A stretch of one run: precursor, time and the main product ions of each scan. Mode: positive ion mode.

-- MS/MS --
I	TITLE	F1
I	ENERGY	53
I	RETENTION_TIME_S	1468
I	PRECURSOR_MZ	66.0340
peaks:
(66.0340, 100)
(57.8368, 4)
(54.7556, 4)
(57.8130, 4)

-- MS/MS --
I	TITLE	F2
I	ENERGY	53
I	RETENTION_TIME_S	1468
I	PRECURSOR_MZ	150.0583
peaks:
(61.0109, 100)
(56.0497, 88)
(104.0535, 56)
(92.0041, 56)
(91.9993, 30)

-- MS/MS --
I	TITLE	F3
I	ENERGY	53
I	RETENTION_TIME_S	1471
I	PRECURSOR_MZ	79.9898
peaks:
(53.0221, 100)
(57.4394, 84)
(59.9826, 78)

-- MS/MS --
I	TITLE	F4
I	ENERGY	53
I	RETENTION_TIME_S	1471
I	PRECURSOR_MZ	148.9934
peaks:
(107.9669, 100)
(108.0291, 81)
(92.0026, 76)
(87.0895, 62)
(98.0309, 59)

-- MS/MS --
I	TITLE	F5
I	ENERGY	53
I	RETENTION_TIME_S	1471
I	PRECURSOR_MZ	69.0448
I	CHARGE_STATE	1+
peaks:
(69.0449, 100)

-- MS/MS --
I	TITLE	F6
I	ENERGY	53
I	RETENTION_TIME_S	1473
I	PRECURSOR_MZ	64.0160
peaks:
(64.0182, 100)
(61.6957, 48)

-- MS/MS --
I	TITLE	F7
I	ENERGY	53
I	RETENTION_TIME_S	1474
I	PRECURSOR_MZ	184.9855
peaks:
(81.4080, 100)
(119.7291, 99)
(62.1449, 95)
(83.8650, 90)
(55.0135, 88)
(68.3521, 83)
(54.1734, 80)
(52.4946, 79)
(67.0320, 78)
(58.1680, 78)
(64.2535, 76)
(50.4899, 75)
(52.3143, 70)

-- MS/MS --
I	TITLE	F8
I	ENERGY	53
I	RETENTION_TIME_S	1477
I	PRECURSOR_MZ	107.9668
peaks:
(62.9999, 100)
(94.1063, 35)
(63.0131, 33)
(65.0658, 27)

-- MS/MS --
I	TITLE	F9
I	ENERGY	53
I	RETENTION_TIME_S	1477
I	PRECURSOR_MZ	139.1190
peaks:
(92.1103, 100)
(84.1282, 26)
(92.0037, 26)
(109.6395, 24)
(115.4837, 24)

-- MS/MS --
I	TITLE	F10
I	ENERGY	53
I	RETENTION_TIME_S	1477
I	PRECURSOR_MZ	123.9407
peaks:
(77.0916, 100)
(80.0497, 35)
(81.0530, 34)
(106.0658, 33)
(59.0682, 25)

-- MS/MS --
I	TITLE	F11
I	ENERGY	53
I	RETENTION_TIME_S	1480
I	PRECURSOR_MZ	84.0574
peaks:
(56.0499, 100)
(76.9298, 43)

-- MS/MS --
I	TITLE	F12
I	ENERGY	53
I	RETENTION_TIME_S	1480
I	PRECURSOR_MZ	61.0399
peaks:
(61.0400, 100)
(53.4466, 8)
(57.2880, 8)
(51.0942, 8)

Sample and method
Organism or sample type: Mus musculus
Acquired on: Thermo Q Exactive Orbitrap
Study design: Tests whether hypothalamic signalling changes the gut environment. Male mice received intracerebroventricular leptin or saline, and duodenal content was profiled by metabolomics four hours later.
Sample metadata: time: 4 h after injection; material: duodenum intestinal content; treatment: vehicle (saline); chromatography: HILIC; Merck SeQuant ZIC-HILIC (150 x 2.1 mm, 5 µm); sample source: Intestinal content
Dataset: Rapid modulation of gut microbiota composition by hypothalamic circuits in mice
